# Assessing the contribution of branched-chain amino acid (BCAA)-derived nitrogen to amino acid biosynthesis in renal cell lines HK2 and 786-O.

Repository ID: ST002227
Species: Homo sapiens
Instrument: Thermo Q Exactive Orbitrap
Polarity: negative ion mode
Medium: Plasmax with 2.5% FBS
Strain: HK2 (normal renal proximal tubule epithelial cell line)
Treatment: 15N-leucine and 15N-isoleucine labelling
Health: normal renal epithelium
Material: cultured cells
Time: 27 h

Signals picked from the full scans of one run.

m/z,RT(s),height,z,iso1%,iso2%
342.955,699,2.6e5,-,-,-
228.957,699,2.4e5,-,-,-
174.946,699,2.1e5,-,-,-
96.959,699,1.7e5,-,-,-
172.024,699,1.7e5,-,-,-
360.010,699,1.5e5,-,-,-
438.983,699,1.2e5,-,-,-
140.071,699,1.2e5,-,-,-
384.911,699,8.6e4,-,-,-
111.008,699,8.3e4,-,-,-
338.988,699,7.2e4,-,-,-
351.968,699,6.5e4,-,-,-
248.983,699,6.4e4,-,-,-
194.996,699,5.7e4,-,-,-
710.045,699,5.3e4,-,-,-
215.055,699,5.2e4,-,-,-
103.999,700,6.7e5,-,-,-
288.005,700,6.1e5,-,-,-
120.980,700,4.6e5,-,-,-
443.045,700,3.3e5,1,15,-
402.921,700,2.1e5,1,10,-
265.985,700,2.1e5,-,-,-
365.982,700,1.6e5,-,-,-
268.915,700,1.4e5,-,-,-
420.932,700,1.4e5,-,-,-
393.094,700,1.4e5,-,-,-
632.098,700,1.1e5,-,-,-
253.992,700,1.1e5,-,-,-
380.025,700,8.8e4,-,-,-
126.905,700,8.0e4,-,-,-
244.118,700,7.8e4,-,-,-
175.024,700,7.7e4,-,-,-
154.965,700,7.2e4,-,-,-
247.975,700,7.1e4,-,-,-
102.970,700,7.0e4,-,-,-
698.044,700,6.9e4,-,-,-
201.016,700,6.7e4,-,-,-
289.994,700,6.4e4,-,-,-
173.045,700,6.2e4,-,-,-
163.024,700,6.1e4,-,-,-
190.035,700,5.8e4,-,-,-
139.022,700,5.7e4,-,-,-
309.953,700,5.5e4,-,-,-
160.024,700,5.5e4,-,-,-
138.970,700,5.4e4,-,-,-
215.009,700,5.1e4,-,-,-
125.900,701,3.2e5,-,-,-
211.025,701,2.4e5,-,-,-
465.027,701,1.4e5,-,-,-
676.062,701,1.4e5,-,-,-
654.081,701,1.2e5,-,-,-
273.037,701,1.1e5,-,-,-
184.061,701,8.0e4,-,-,-
152.986,701,7.6e4,-,-,-
250.020,701,7.4e4,-,-,-
304.060,701,6.5e4,-,-,-
265.147,701,6.2e4,-,-,-
305.044,701,5.1e4,-,-,-
88.040,703,5.6e5,-,-,-
233.077,703,3.8e5,1,11,-
260.088,703,2.8e5,-,-,-
94.993,703,1.4e5,-,-,-
487.009,703,1.2e5,-,-,-
234.061,703,6.8e4,-,-,-
245.102,703,6.6e4,-,-,-
191.055,703,5.7e4,-,-,-
95.976,703,5.1e4,-,-,-
613.138,704,6.4e5,1,30,-
272.002,704,3.0e5,-,-,-
254.881,704,2.6e5,-,-,-
252.883,704,2.5e5,-,-,-
332.858,704,8.4e4,-,-,-
287.967,704,7.5e4,-,-,-
320.010,704,6.1e4,-,-,-
336.898,704,5.8e4,-,-,-
107.934,705,3.1e5,-,-,-
411.089,705,2.5e5,-,-,-
293.984,705,1.5e5,-,-,-
143.915,705,1.2e5,-,-,-
508.991,705,7.5e4,-,-,-
262.144,705,7.0e4,-,-,-
148.991,705,6.7e4,-,-,-
94.977,705,6.6e4,-,-,-
196.909,705,5.9e4,-,-,-
236.952,705,5.9e4,-,-,-
260.128,705,5.1e4,-,-,-
235.953,706,5.9e5,-,-,-
196.902,706,2.1e5,-,-,-
399.948,706,8.1e4,-,-,-
277.999,706,6.3e4,-,-,-
239.022,706,6.0e4,-,-,-
108.021,706,5.3e4,-,-,-
313.930,708,3.8e5,-,-,-
155.946,708,1.9e5,-,-,-
154.061,708,1.7e5,-,-,-
104.035,708,1.2e5,-,-,-
359.956,708,9.2e4,-,-,-
391.907,708,5.8e4,-,-,-
174.954,709,6.0e5,-,-,-
78.919,709,1.9e5,-,-,-
